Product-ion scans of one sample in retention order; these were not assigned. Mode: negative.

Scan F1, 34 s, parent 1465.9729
918.7286   100; 617.4027   88; 815.7310   85; 191.0442   80

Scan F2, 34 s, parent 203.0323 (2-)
159.0422   100; 203.0323   34; 123.8771   8; 143.8644   5; 166.8325   4; 160.0454   3

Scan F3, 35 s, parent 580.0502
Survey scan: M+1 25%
580.0501   100; 367.0356   8; 559.0353   3; 560.0406   2; 60.9166   1; 491.0491   1; 511.0454   1; 60.9136   1; 451.0297   1; 431.3607   1; 110.9174   1; 513.1240   1; 167.0257   1; 109.8557   1

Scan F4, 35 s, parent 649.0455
649.0457   100; 435.0226   21; 629.0399   4; 60.9132   3; 60.9166   3; 213.0147   2; 367.0193   2; 386.0609   2; 234.0419   2; 316.2804   2; 179.9715   1; 243.2147   1

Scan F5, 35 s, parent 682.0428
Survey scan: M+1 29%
453.0335   100; 213.0139   37; 682.0444   35; 143.0106   18; 219.1314   15; 650.0561   8; 239.0107   6; 229.0117   5; 92.9949   4; 62.0141   3; 203.0108   3

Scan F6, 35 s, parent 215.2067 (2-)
125.8724   100; 157.8625   28; 126.8802   7; 122.8935   5; 170.8704   4; 186.8972   3

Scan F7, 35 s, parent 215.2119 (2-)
125.8724   100; 157.8625   27; 126.8803   7; 122.8932   6; 186.8972   4; 170.8702   4

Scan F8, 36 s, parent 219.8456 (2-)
219.8455   100; 129.8666   3; 160.8416   3; 202.8869   2; 201.8346   1; 184.8760   1; 161.8564   1; 201.8796   1

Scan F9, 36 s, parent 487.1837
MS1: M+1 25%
259.1068   100; 73.0397   75; 487.1832   59; 215.0721   40; 215.0979   11; 60.9182   8; 85.0393   7; 173.0582   6; 301.1169   4; 468.9799   3; 162.1464   3; 384.0545   3; 161.1256   3; 133.0173   3; 183.1223   3

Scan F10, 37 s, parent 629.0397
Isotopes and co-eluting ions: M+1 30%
629.0393   100; 215.0675   14; 215.0342   3; 215.1010   3; 215.1287   3; 60.9185   2; 609.0324   2; 337.9778   2; 52.0794   1; 215.2148   1; 155.8454   1

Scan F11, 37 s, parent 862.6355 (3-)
301.7039   100; 702.7708   80

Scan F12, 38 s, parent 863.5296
218.1899   100; 213.0161   43; 69.9514   26; 63.0011   25; 523.1120   24; 297.2983   23; 149.0537   22; 248.9842   21

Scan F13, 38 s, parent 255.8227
219.8454   100

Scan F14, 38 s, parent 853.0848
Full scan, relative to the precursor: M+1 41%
60.9120   100; 701.7404   80; 349.3008   41; 144.8751   36

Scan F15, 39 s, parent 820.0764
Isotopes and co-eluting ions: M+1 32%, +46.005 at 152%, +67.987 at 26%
820.0787   100; 60.9148   36; 701.9735   26; 60.9179   16; 85.0446   16; 423.1200   15; 477.4184   15; 98.9226   15

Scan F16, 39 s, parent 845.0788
216.0091   100; 845.0742   50; 215.9830   50; 471.2861   17; 110.1083   14; 235.8085   14; 537.2523   14; 93.8649   13

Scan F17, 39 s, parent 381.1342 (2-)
381.1343   100; 218.0661   16; 240.0649   11; 208.0754   10; 154.0530   10; 96.9592   9; 60.5950   5; 340.9853   4; 320.9943   4; 111.1126   3; 126.8810   3; 186.8432   3; 163.8999   3; 400.9193   3; 91.2297   3; 77.8514   2; 139.9854   2; 78.0949   2

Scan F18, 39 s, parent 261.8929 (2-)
219.8456   100; 261.8929   54; 246.8697   39; 223.8394   35; 228.9033   20; 242.9192   19; 279.8572   12; 210.8919   11; 218.0676   10; 224.9074   9; 220.8534   9; 160.8408   7; 202.8876   5; 218.0420   5; 184.8764   5; 60.5949   4; 225.8374   4

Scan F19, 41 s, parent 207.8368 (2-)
127.8695   100; 125.8724   54; 162.8386   43; 163.8465   42; 159.8595   28; 157.8625   13; 207.8378   5; 215.9802   4

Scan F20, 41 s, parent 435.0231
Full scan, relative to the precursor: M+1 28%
435.0232   100; 347.0113   2; 415.0184   2; 327.0047   2; 219.0143   2; 219.0402   1; 395.0136   1; 186.8777   1

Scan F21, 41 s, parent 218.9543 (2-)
129.8666   100; 174.9894   95; 160.8416   86; 201.8349   65; 127.8692   47; 128.8700   34; 198.9814   30; 202.8867   28; 201.8793   25; 198.9996   23; 175.0370   23; 184.8763   23; 161.8568   22; 60.9217   20; 178.9932   18; 61.9874   16; 160.8565   15; 170.9868   14

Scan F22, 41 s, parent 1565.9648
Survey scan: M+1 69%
218.5832   100; 410.4771   22; 976.9395   21; 453.9069   19; 534.7372   19; 109.3527   19; 268.8376   19

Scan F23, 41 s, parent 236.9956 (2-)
236.9978   100; 216.9893   41; 136.8620   25; 218.5628   20; 134.8645   11; 186.9994   10; 218.5882   8; 60.5749   8; 249.3196   7; 170.9866   6; 139.0143   5; 89.1304   5; 54.6502   5; 63.8185   5; 58.2030   5; 242.4427   5; 50.2235   5; 91.7256   4

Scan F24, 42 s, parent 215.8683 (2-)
125.8725   100; 157.8625   29; 126.8805   8; 170.8705   4

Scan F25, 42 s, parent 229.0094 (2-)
229.0098   100; 80.9159   36; 181.8971   13; 125.8724   11; 202.8864   4; 182.9545   3; 157.8624   3; 204.8843   3; 188.9967   3; 209.0029   2; 99.9247   2; 218.7809   2; 92.9948   2; 142.9923   2; 218.7528   2; 182.8278   2; 126.8805   1; 184.9222   1; 136.9856   1; 185.0600   1; 117.7785   1; 100.9251   1

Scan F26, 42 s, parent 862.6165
301.7033   100; 213.0146   92; 702.4940   63; 60.9121   59; 487.4149   43; 637.2200   36; 519.7036   35; 666.5057   34

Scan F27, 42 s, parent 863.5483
215.2710   100; 213.0144   32; 230.8373   10; 584.9081   10; 172.0604   10; 77.0600   9; 72.8889   8

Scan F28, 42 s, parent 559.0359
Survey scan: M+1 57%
559.0358   100; 215.2703   24; 539.0253   3; 59.9294   2; 339.9086   2

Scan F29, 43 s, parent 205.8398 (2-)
125.8724   100; 160.8416   27; 157.8625   27; 161.8494   26

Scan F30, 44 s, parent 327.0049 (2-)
327.0052   100; 307.0003   22; 286.9923   11; 217.0508   7; 217.0177   4; 301.7087   3; 60.9163   3; 60.9134   2; 64.3425   2; 226.8726   2; 136.5708   2; 345.0200   2; 74.1278   2; 60.6448   2

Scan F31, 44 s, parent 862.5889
301.7034   100; 60.9162   79; 213.0135   78; 413.2555   36; 543.5988   33; 164.8655   31; 93.0944   30

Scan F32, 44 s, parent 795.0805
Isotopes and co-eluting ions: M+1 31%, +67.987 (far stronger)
219.0259   100; 795.0800   77; 557.9973   24; 553.6718   22; 402.2246   22; 152.1364   21

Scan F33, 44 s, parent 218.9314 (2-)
129.8665   100; 174.9894   71; 160.8417   70; 201.8343   51; 127.8695   42; 198.9821   37; 161.8563   24; 128.8697   24; 202.8868   24; 170.9871   21; 184.8765   20; 201.8792   20; 61.9873   19; 175.0372   15; 159.8591   14; 178.9925   14; 172.8827   13; 198.9981   13; 160.8587   12

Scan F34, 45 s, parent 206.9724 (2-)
162.9823   100; 127.8695   66; 118.9922   48; 125.8724   38; 163.8464   29; 206.9718   27; 162.8385   27; 159.8596   16; 157.8622   9; 75.0021   4; 174.8603   4; 126.8727   4

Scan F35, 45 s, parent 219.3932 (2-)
129.8666   100; 160.8416   96; 201.8346   93; 202.8866   41; 201.8793   38; 184.8761   36; 161.8566   35; 174.9893   32; 217.5353   25; 166.8663   21; 127.8691   19; 237.8560   17

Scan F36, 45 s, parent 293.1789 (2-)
293.1797   100; 96.9591   52; 219.4836   5; 164.8355   3; 252.9880   2; 103.9194   2

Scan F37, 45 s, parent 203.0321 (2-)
159.0421   100; 203.0322   35; 123.8771   7; 221.8417   5; 166.8326   5; 143.8641   4

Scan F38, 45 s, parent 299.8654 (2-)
263.8896   100; 261.8926   48; 221.8424   43; 112.9849   27; 219.8462   22; 262.8809   22; 248.8661   20; 217.4045   19; 260.8857   10; 68.9946   10; 246.8692   10; 60.6228   8; 127.8694   8; 217.4309   6; 63.3923   4; 55.7736   4; 62.6699   4; 61.0038   4; 138.4724   3

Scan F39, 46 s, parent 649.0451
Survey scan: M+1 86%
649.0458   100; 435.0231   15; 215.1956   10; 215.2220   8; 629.0381   3; 213.0148   3; 387.0256   3; 367.0202   2; 327.0044   1; 580.0464   1; 347.0116   1; 224.2255   1; 158.1258   1; 116.8938   1

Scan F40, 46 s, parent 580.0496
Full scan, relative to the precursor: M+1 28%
580.0503   100; 367.0359   9; 560.0448   2; 559.0368   2; 60.9167   2; 491.0498   2; 60.9134   1; 50.0260   1; 521.4090   1; 118.9135   1; 297.8209   1

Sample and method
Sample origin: Danio rerio
Mass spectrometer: Thermo Q Exactive HF-X Orbitrap
Study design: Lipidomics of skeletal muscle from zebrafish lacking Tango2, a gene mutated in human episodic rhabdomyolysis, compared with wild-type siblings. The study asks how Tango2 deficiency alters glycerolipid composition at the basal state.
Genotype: wild type
Material: muscle
Time: 4 weeks
Method: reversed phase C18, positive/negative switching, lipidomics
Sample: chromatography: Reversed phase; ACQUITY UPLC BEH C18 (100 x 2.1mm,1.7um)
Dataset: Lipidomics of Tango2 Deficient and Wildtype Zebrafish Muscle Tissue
